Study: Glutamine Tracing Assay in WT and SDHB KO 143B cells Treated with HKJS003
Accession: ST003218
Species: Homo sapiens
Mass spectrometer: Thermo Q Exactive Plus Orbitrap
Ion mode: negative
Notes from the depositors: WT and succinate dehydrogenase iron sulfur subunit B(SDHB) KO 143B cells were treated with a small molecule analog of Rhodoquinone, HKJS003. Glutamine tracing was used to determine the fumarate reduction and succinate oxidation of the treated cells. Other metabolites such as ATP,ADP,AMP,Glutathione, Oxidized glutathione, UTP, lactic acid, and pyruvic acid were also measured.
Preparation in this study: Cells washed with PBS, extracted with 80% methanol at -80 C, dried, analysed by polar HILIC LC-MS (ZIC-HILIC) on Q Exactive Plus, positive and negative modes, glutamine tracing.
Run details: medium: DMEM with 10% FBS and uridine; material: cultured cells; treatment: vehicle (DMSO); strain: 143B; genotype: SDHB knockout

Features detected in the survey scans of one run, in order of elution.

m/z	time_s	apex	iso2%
174.078	469	1.2e5	-
260.980	469	1.2e5	-
200.057	469	1.0e5	-
355.011	469	1.0e5	-
137.046	469	9.9e4	-
191.093	469	9.7e4	-
238.128	469	8.9e4	-
136.862	469	8.5e4	-
191.019	469	7.8e4	-
412.970	469	6.6e4	-
245.078	469	6.3e4	-
115.003	469	6.2e4	-
233.968	469	6.1e4	-
271.095	469	5.6e4	-
225.054	469	5.3e4	-
246.922	469	3.0e5	-
353.014	469	1.0e5	-
88.003	470	3.6e5	-
132.867	470	3.5e5	-
136.990	470	2.3e5	-
295.055	470	2.2e5	-
142.050	470	1.9e5	-
133.059	470	1.2e5	-
103.998	470	1.1e5	-
258.983	470	1.1e5	-
211.073	470	9.8e4	-
369.121	470	9.2e4	-
297.053	470	9.1e4	-
199.073	470	8.9e4	-
193.073	470	8.4e4	-
142.040	470	7.2e4	-
366.058	470	5.5e4	-
329.006	472	1.5e5	-
192.066	472	1.3e5	-
210.945	472	1.2e5	-
108.039	472	1.0e5	-
180.989	472	8.2e4	-
105.037	472	7.9e4	-
110.975	472	7.4e4	-
505.249	472	6.2e4	-
135.011	472	6.2e4	-
293.011	472	3.6e5	37
331.001	472	1.2e5	-
178.006	473	2.5e5	-
239.140	473	1.6e5	-
330.004	473	1.1e5	-
213.077	473	8.1e4	-
271.228	473	8.0e4	-
213.149	473	7.8e4	-
158.035	473	6.2e4	-
293.029	473	1.1e5	-
445.083	473	8.0e4	-
317.050	473	6.6e4	-
93.033	474	4.2e5	-
72.008	474	3.6e5	-
305.104	474	2.1e5	-
412.087	474	1.0e5	-
199.133	474	1.0e5	-
378.137	474	9.9e4	-
120.069	474	8.5e4	-
76.003	474	8.2e4	-
172.957	474	6.5e4	-
491.233	474	6.3e4	-
400.131	474	5.7e4	-
199.097	474	5.6e4	-
281.073	475	7.7e4	-
413.085	475	5.3e4	-
200.053	476	2.4e5	-
78.958	476	2.1e5	-
212.054	476	1.8e5	-
249.109	476	1.4e5	-
119.047	476	1.4e5	-
188.057	476	1.3e5	-
203.028	476	1.3e5	-
297.244	476	1.2e5	-
159.030	476	9.8e4	-
257.240	476	9.2e4	-
116.927	476	9.0e4	-
292.017	476	7.4e4	-
175.072	476	5.9e4	-
128.071	476	5.8e4	-
329.040	476	5.5e4	-
430.157	476	2.6e5	-
374.094	476	8.0e4	-
295.102	476	7.8e4	-
256.120	476	7.5e4	-
133.991	477	2.1e5	-
117.068	477	1.4e5	-
312.047	477	1.4e5	-
194.049	477	9.9e4	-
135.029	477	8.9e4	-
173.118	477	7.1e4	-
141.030	477	6.4e4	-
243.055	477	6.2e4	-
463.094	477	6.0e4	-
358.137	477	5.3e4	-
271.103	477	1.0e5	-
131.035	479	4.4e5	-
211.083	479	3.5e5	-
546.173	479	1.2e5	-
74.992	479	9.7e4	-
127.075	479	9.6e4	-
137.986	479	7.9e4	-
282.252	480	8.1e4	-
353.090	480	6.5e4	-
397.116	480	6.4e4	-
310.115	481	4.4e5	-
139.984	481	3.6e5	-
162.076	481	2.8e5	-
293.076	481	1.7e5	-
180.059	481	1.5e5	-
117.074	481	1.2e5	-
155.107	481	7.7e4	-
349.162	481	7.3e4	-
205.052	481	6.8e4	-
151.039	481	5.6e4	-
307.085	481	5.6e4	-
310.126	483	4.2e5	-
334.126	483	2.9e5	-
319.091	483	2.9e5	-
169.097	483	1.9e5	-
93.045	483	1.8e5	-
129.018	483	1.5e5	-
100.984	483	1.1e5	-
213.017	483	1.0e5	-
693.262	483	9.3e4	-
228.990	483	7.5e4	-
417.189	483	7.5e4	-
227.992	483	6.3e4	-
317.120	483	5.7e4	-
387.165	483	4.6e5	-
428.215	483	1.6e5	-
230.019	483	1.4e5	-
411.165	483	1.1e5	-
329.121	483	8.8e4	-
300.086	483	7.1e4	-
282.092	483	6.3e4	-
644.269	483	6.0e4	-
152.995	484	3.8e5	-
436.159	484	3.8e5	-
192.988	484	2.6e5	-
125.000	484	2.6e5	-
181.027	484	2.5e5	-
359.120	484	2.2e5	-
131.045	484	1.8e5	-
282.066	484	1.7e5	-
295.043	484	1.4e5	-
155.058	484	1.4e5	-
100.003	484	1.2e5	-
110.071	484	1.2e5	-
228.064	484	1.1e5	-
575.199	484	1.1e5	-
376.138	484	9.8e4	-
549.175	484	9.6e4	-
442.125	484	8.2e4	-
418.149	484	7.5e4	-
167.057	484	6.9e4	-
367.130	484	6.2e4	-
200.173	484	5.3e4	-
316.117	486	4.7e5	-
225.061	486	3.1e5	-
95.013	486	1.6e5	-
346.128	486	1.5e5	-
125.023	486	1.5e5	-
167.011	486	1.4e5	-
83.013	486	1.4e5	-
513.199	486	1.2e5	-
138.019	486	1.1e5	-
140.071	486	9.7e4	-
317.112	486	9.0e4	-
305.125	486	7.5e4	-
124.039	486	7.2e4	-
385.116	486	6.2e4	-
311.110	486	5.6e4	-
240.100	486	5.4e4	-
258.100	486	1.1e5	-
238.109	486	7.2e4	-
143.034	487	4.7e5	-
93.033	487	4.5e5	-
108.019	487	4.2e5	-
187.062	487	4.0e5	-
93.008	487	3.7e5	-
160.051	487	3.5e5	-
202.073	487	3.1e5	-
173.046	487	3.1e5	-
190.073	487	3.1e5	-
144.056	487	3.0e5	-
119.024	487	3.0e5	-
146.071	487	2.9e5	-
216.089	487	2.7e5	-
325.126	487	2.6e5	-
116.024	487	2.5e5	-
201.078	487	2.4e5	-
196.062	487	2.3e5	-
185.082	487	2.3e5	-
160.062	487	1.9e5	-
161.082	487	1.8e5	-
94.029	487	1.6e5	-
108.056	487	1.6e5	-
203.093	487	1.5e5	-
139.050	487	1.4e5	-
119.060	487	1.4e5	-
164.082	487	1.4e5	-
243.100	487	1.3e5	-
72.992	487	1.3e5	-
213.078	487	1.2e5	-
230.105	487	1.2e5	-
151.062	487	1.1e5	-
123.044	487	1.1e5	-
135.067	487	1.1e5	-
97.028	487	1.0e5	-
232.084	487	1.0e5	-
156.066	487	9.1e4	-
190.062	487	8.8e4	-
223.074	487	8.4e4	-
253.084	487	8.4e4	-
403.195	487	8.2e4	-
259.095	487	8.1e4	-
241.072	487	7.3e4	-
229.072	487	5.4e4	-
227.165	487	5.4e4	-
346.068	487	5.3e4	-
90.008	489	4.5e5	-
146.035	489	2.7e5	-
194.083	489	2.7e5	-
176.056	489	1.9e5	-
147.030	489	1.8e5	-
174.067	489	1.8e5	-
158.046	489	1.7e5	-
133.045	489	1.5e5	-
200.057	489	1.4e5	-
151.050	489	1.4e5	-
666.279	489	1.3e5	-
99.008	489	1.3e5	-
176.082	489	1.1e5	-
349.047	489	7.8e4	-
116.927	489	7.2e4	-
304.071	490	2.8e5	-
331.132	490	2.4e5	-
165.019	490	1.8e5	-
209.094	490	1.5e5	-
103.039	490	1.1e5	-
638.214	490	9.3e4	-
288.076	490	8.5e4	-
313.122	490	8.2e4	-
554.159	490	8.2e4	-
426.131	490	6.9e4	-
246.076	490	6.4e4	-
234.076	490	6.1e4	-
402.165	490	1.3e5	-
408.172	490	1.0e5	-
556.175	490	5.7e4	-
346.056	491	4.4e5	17
152.010	491	3.0e5	-
124.010	491	3.0e5	-
74.023	491	2.7e5	-
427.127	491	1.8e5	-
555.155	491	1.4e5	-
392.158	491	1.1e5	-
278.982	491	8.4e4	-
528.108	491	6.9e4	-
279.233	491	6.2e4	-
267.197	491	5.5e4	-
347.052	491	5.3e4	-
307.115	492	7.5e4	-
506.125	492	5.3e4	-
383.100	493	3.5e5	-
502.176	493	2.9e5	-
152.096	493	2.4e5	-
131.045	493	2.3e5	-
219.064	493	1.9e5	-
134.071	493	1.8e5	-
96.055	493	1.7e5	-
464.141	493	1.5e5	-
214.073	493	1.3e5	-
191.019	493	1.2e5	-
123.961	493	1.2e5	-
382.048	493	1.1e5	-
252.100	493	1.0e5	-
382.104	493	1.0e5	-
205.072	493	8.4e4	-
251.105	493	8.2e4	-
501.179	493	8.0e4	-
339.126	493	6.6e4	-
250.094	493	6.4e4	-
340.122	493	1.4e5	-
364.092	493	1.0e5	-
492.121	493	6.6e4	-
286.061	494	3.6e5	-
103.047	494	2.1e5	-
156.056	494	1.3e5	-
99.044	494	1.3e5	-
204.089	494	1.1e5	-
326.038	494	1.1e5	-
119.072	494	9.5e4	-
305.065	494	9.2e4	-
320.124	494	9.0e4	-
245.078	494	8.7e4	-
437.118	494	8.7e4	-
111.008	494	8.4e4	-
286.978	494	8.0e4	-
321.123	494	7.8e4	-
407.080	494	7.4e4	-
363.062	494	7.4e4	-
475.191	494	5.9e4	-
363.161	494	8.0e4	-
210.031	496	1.7e5	-
108.038	496	1.5e5	-
174.078	496	1.3e5	-
221.077	496	1.2e5	-
91.039	496	8.3e4	-
241.012	496	8.2e4	-
471.070	496	6.8e4	-
135.019	496	6.6e4	-
270.066	496	6.6e4	-
480.203	496	1.1e5	-
436.113	497	4.6e5	-
108.011	497	4.0e5	-
125.003	497	3.5e5	-
150.078	497	2.9e5	-
133.064	497	2.9e5	-
105.063	497	2.0e5	-
77.027	497	1.8e5	-
106.980	497	1.7e5	-
275.089	497	1.6e5	-
222.074	497	1.5e5	-
81.952	497	1.2e5	-
515.151	497	1.2e5	-
251.018	497	1.2e5	-
343.109	497	1.1e5	-
486.088	497	8.6e4	-
222.079	497	7.7e4	-
264.101	497	7.3e4	-
226.003	497	7.0e4	-
341.179	497	6.1e4	-
227.094	497	5.8e4	-
516.148	497	7.6e4	-
362.071	497	5.7e4	-
89.055	498	4.2e5	-
815.183	498	3.3e5	-
193.065	498	3.2e5	-
787.118	498	3.2e5	-
277.088	498	2.9e5	-
146.058	498	2.5e5	-
464.179	498	2.2e5	-
188.048	498	2.0e5	-
514.153	498	1.9e5	-
447.126	498	1.7e5	-
150.071	498	1.6e5	-
257.078	498	1.2e5	-
576.031	498	1.1e5	-
73.568	498	9.9e4	-
304.150	498	8.9e4	-
115.049	498	8.6e4	-
335.096	498	7.4e4	-
236.096	498	6.9e4	-
313.175	498	5.9e4	-
391.103	498	5.8e4	-
665.095	499	7.7e4	-
74.023	500	4.1e5	-
103.034	500	3.4e5	-
361.073	500	1.7e5	-
295.094	500	1.0e5	-
326.131	500	9.9e4	-
127.005	500	9.5e4	-
341.206	500	5.9e4	-
280.106	500	5.8e4	-
283.075	500	5.6e4	-
375.950	500	5.3e4	-
664.107	500	2.2e5	-
507.151	500	1.2e5	-
543.045	500	7.6e4	-
146.072	501	4.6e5	-
138.066	501	4.5e5	-
129.031	501	4.5e5	-
225.089	501	3.9e5	-
97.039	501	3.9e5	-
210.078	501	3.9e5	-
228.089	501	3.2e5	-
239.105	501	2.7e5	-
110.024	501	2.7e5	-
243.100	501	2.6e5	-
94.029	501	2.5e5	-
195.077	501	2.5e5	-
230.104	501	2.3e5	-
111.055	501	2.3e5	-
232.084	501	2.1e5	-
255.100	501	2.1e5	-
147.055	501	2.1e5	-
224.094	501	2.1e5	-
237.089	501	2.1e5	-
240.089	501	2.0e5	-
223.074	501	1.8e5	-
165.040	501	1.7e5	-
242.105	501	1.7e5	-
248.080	501	1.7e5	-
126.030	501	1.7e5	-
229.084	501	1.6e5	-
269.116	501	1.6e5	-
230.068	501	1.6e5	-
